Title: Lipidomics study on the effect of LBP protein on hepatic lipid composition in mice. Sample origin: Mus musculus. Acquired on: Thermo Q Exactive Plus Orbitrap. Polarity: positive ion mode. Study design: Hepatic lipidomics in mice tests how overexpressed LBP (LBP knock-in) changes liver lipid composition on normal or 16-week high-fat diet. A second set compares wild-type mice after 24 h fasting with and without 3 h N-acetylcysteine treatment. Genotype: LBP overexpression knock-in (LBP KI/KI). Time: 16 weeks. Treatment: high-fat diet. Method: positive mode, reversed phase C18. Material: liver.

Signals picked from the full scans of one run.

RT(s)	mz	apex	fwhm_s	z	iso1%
185	526.2908	1.1e6	12	1	25
185	588.2617	3.9e5	12	-	-
185	566.2793	3.6e5	14	1	28
185	594.2789	2.6e5	12	-	-
185	520.2839	1.5e5	12	-	-
185	662.2666	1.2e5	12	-	-
185	583.4476	1.0e5	8	-	-
185	724.2368	1.0e5	12	-	-
185	542.2650	9.9e4	12	-	-
185	711.5093	8.9e4	7	-	-
185	569.4317	6.0e4	11	-	-
186	464.3155	3.1e5	10	1	24
186	963.6460	2.3e5	9	1	57
186	656.2498	1.7e5	11	-	-
186	603.2262	1.6e5	10	-	-
186	581.2438	1.6e5	9	1	43
186	379.0153	1.5e5	5	-	-
186	256.0880	1.3e5	11	-	-
186	985.6283	1.2e5	8	1	53
186	624.2592	1.1e5	12	-	-
186	604.2339	1.1e5	11	-	-
186	667.4826	9.5e4	11	2	74
186	689.4958	9.2e4	12	2	85
186	242.0360	8.4e4	22	-	-
186	342.3114	8.4e4	18	-	-
186	1007.6090	7.4e4	7	-	-
186	671.2153	6.7e4	7	-	-
186	550.3016	6.5e4	11	-	-
187	563.5539	5.7e5	12	1	49
187	270.3167	5.5e5	11	1	18
187	247.2431	8.6e4	19	-	-
187	980.2834	6.6e4	14	-	-
187	850.7899	5.9e4	39	-	-
189	407.2602	1.8e5	16	1	21
189	589.2648	1.3e5	12	-	-
189	580.3640	6.4e4	16	-	-
190	366.2333	3.5e5	19	1	16
190	441.2556	1.0e5	19	-	-
190	426.2909	6.7e4	15	-	-
190	382.2056	6.2e4	21	-	-
191	468.4077	1.1e5	11	-	-
191	645.4699	8.2e4	12	2	71
193	265.2539	2.4e5	22	1	18
193	508.3427	1.9e5	12	1	26
193	304.2624	1.7e5	21	-	-
194	623.4568	9.0e4	12	2	76
196	601.4433	8.1e4	11	2	100
196	579.4294	6.3e4	12	2	82
197	876.8061	1.7e5	14	1	70
197	874.7895	1.2e5	15	1	63
197	296.9723	1.1e5	192	-	-
197	857.7605	7.9e4	15	-	-
201	284.2959	7.3e5	11	1	19
201	228.1972	1.7e5	12	-	-
201	431.3865	1.5e5	8	-	-
201	408.3105	1.3e5	11	-	-
203	694.4695	1.0e5	11	-	-
205	298.3119	1.3e5	11	-	-
205	384.3640	8.8e4	11	-	-
209	510.3949	1.0e5	12	1	39
209	664.4601	8.1e4	26	1	36
211	538.3898	3.5e5	13	1	31
214	360.9922	6.3e4	136	-	-
215	394.2189	7.3e4	8	-	-
216	466.3320	9.9e4	11	1	32
218	250.1800	6.0e4	31	-	-
219	431.3865	1.3e5	11	-	-
219	408.3104	9.1e4	10	-	-
219	465.4444	6.2e4	8	-	-
221	244.1921	7.1e4	22	-	-
222	379.0157	1.3e5	14	-	-
226	298.3119	2.3e5	11	1	21
229	678.4750	3.3e5	15	1	44
233	491.4600	1.7e5	11	1	41
235	531.4525	1.1e5	12	1	37
244	486.8697	7.5e4	218	-	-
246	255.9454	1.1e5	191	-	-
249	267.9189	6.4e4	270	-	-
251	467.4596	8.7e4	10	-	-
251	791.5644	7.8e4	12	2	98
251	552.3125	7.2e4	12	-	-
253	769.5512	8.5e4	13	-	-
257	552.4054	6.8e5	13	1	30
257	439.4281	3.0e5	10	1	29
257	770.0530	9.6e4	11	-	-
257	461.4102	9.4e4	10	-	-
257	574.3865	6.7e4	10	-	-
258	498.4763	7.6e4	8	-	-
260	747.5382	1.3e5	12	2	80
261	725.5250	1.4e5	14	2	80
262	628.1986	3.3e5	11	1	63
264	342.9641	7.0e4	236	-	-
265	726.5277	6.9e4	10	-	-
267	284.2961	7.9e5	13	1	22
268	703.5120	1.8e5	13	2	81
269	681.4989	1.9e5	13	2	80
274	510.3583	1.3e5	12	1	43
275	310.3118	6.2e5	11	1	22
275	659.4856	2.3e5	10	2	68
275	418.8819	1.5e5	216	-	-
275	546.4393	8.6e4	29	1	47
278	637.4722	1.8e5	14	2	70
278	282.9063	1.2e5	244	-	-
280	379.0155	2.8e5	8	-	-
280	256.0882	1.2e5	6	-	-
280	573.9030	9.9e4	17	-	-
280	330.9677	9.8e4	21	-	-
280	513.8452	9.7e4	49	-	-
280	261.0671	9.2e4	6	-	-
280	242.0360	8.9e4	7	-	-
280	425.9165	8.6e4	107	-	-
280	554.8736	8.5e4	17	-	-
280	550.8779	6.8e4	179	-	-
280	494.8139	6.5e4	54	-	-
283	350.8941	2.2e5	175	-	-
283	615.4591	1.5e5	14	2	62
285	220.9357	3.1e5	379	-	-
285	323.9332	1.5e5	131	-	-
285	306.8959	6.8e4	285	-	-
286	339.9054	7.5e4	335	-	-
289	593.4457	1.4e5	14	2	78
289	507.3687	6.0e4	14	-	-
290	437.2610	1.1e5	7	-	-
291	558.4397	3.1e5	11	1	38
293	436.3442	2.8e5	10	1	28
293	478.3917	1.1e5	8	-	-
294	413.2682	5.0e5	11	1	30
296	391.2860	5.6e5	15	1	26
296	571.4320	1.1e5	11	2	69
296	429.2423	9.2e4	11	-	-
296	533.3850	8.6e4	23	-	-
298	312.3274	7.0e5	11	1	23
298	549.4186	1.0e5	11	2	52
302	527.4056	7.6e4	12	2	54
304	528.4285	6.0e4	36	-	-
305	326.3432	1.4e5	11	-	-
306	372.2949	8.3e4	12	-	-
308	379.0153	1.3e5	14	-	-
308	505.3935	1.0e5	15	2	44
310	407.3876	1.7e5	10	-	-
313	948.7254	6.6e4	8	-	-
316	947.5073	1.2e5	14	1	49
318	925.5250	2.7e5	15	1	44
318	904.6985	8.6e4	8	1	58
318	942.5516	6.9e4	18	-	-
320	880.8370	1.4e5	8	1	61
320	857.7606	8.8e4	23	-	-
320	885.7920	5.9e4	26	-	-
323	860.6715	1.1e5	10	1	50
326	574.4390	6.8e4	10	-	-
327	473.3204	7.2e4	7	-	-
328	816.6448	9.9e4	10	1	54
330	326.3432	3.8e5	8	1	23
333	491.4596	4.0e5	8	1	34
333	531.4524	3.6e5	8	1	33
333	554.5291	8.3e4	7	-	-
333	568.5185	6.8e4	6	-	-
334	772.6187	1.1e5	10	1	53
338	340.3590	9.3e4	8	-	-
338	261.1327	7.0e4	40	-	-
339	728.5926	1.4e5	7	-	-
345	684.5660	9.6e4	10	-	-
346	326.3433	2.8e5	8	1	24
346	879.7448	6.9e4	22	-	-
346	875.7930	6.4e4	45	-	-
348	495.4913	1.8e5	7	-	-
348	431.1809	8.3e4	7	-	-
348	614.4872	6.8e4	166	-	-
349	452.3968	7.6e4	229	-	-
350	294.8798	7.7e4	305	-	-
352	640.5387	8.1e4	7	-	-
352	672.5066	6.1e4	7	-	-
353	729.2284	1.5e5	5	1	72
353	838.5635	1.0e5	14	1	41
353	723.1468	9.1e4	5	-	-
354	702.2176	8.7e5	7	1	60
354	580.4369	8.5e4	8	-	-
356	884.5483	3.6e5	7	1	51
356	889.5035	1.3e5	7	-	-
356	642.4978	6.1e4	34	-	-
357	385.2753	1.9e5	7	-	-
357	791.5663	1.3e5	15	-	-
357	352.3589	9.4e4	7	-	-
357	647.4533	6.1e4	16	-	-
359	596.5125	6.6e4	11	-	-
361	772.5531	1.0e5	8	1	44
363	790.5632	2.4e5	14	-	-
364	552.4865	7.3e4	5	-	-
365	312.3275	1.0e5	8	-	-
365	261.0671	6.4e4	19	-	-
365	256.0881	6.3e4	14	-	-
367	360.3253	1.1e5	7	-	-
367	624.4507	7.2e4	8	-	-
367	340.3226	7.1e4	7	-	-
368	338.3432	1.2e6	8	1	26
368	814.5635	1.5e5	7	1	47
368	816.5780	7.8e4	11	1	71
368	422.2960	7.1e4	5	-	-
371	774.5685	9.4e4	7	-	-
372	860.5481	1.3e5	7	1	56
